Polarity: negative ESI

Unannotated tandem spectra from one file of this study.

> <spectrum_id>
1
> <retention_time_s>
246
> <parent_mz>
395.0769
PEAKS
395.077   100
$$$$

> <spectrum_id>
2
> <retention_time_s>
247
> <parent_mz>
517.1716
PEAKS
471.167   100
517.170   60
$$$$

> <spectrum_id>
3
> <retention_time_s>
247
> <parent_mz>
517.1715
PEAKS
517.172   100
$$$$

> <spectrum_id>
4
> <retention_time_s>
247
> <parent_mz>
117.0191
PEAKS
117.019   100
$$$$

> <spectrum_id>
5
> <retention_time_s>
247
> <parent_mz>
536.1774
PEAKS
473.182   100
474.185   28
475.187   5
509.158   34
510.162   8
511.155   10
519.187   89
520.190   27
521.193   6
536.177   5
$$$$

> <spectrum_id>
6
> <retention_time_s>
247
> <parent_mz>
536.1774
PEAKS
61.988   100
536.179   7
$$$$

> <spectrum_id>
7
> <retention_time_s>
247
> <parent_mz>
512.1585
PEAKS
441.192   4
473.182   100
474.185   28
475.187   5
509.158   36
510.162   10
$$$$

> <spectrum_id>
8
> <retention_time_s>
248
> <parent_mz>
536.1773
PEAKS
61.988   100
536.175   7
$$$$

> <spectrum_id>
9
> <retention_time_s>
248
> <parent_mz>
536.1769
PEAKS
61.988   100
536.178   7
$$$$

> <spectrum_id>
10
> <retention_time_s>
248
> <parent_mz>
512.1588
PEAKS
220.061   22
223.061   100
231.053   23
385.080   18
443.122   100
474.185   50
$$$$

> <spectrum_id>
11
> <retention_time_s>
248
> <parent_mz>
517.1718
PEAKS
441.119   31
517.169   100
$$$$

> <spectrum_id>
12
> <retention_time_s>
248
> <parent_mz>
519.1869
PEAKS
473.181   100
519.184   50
$$$$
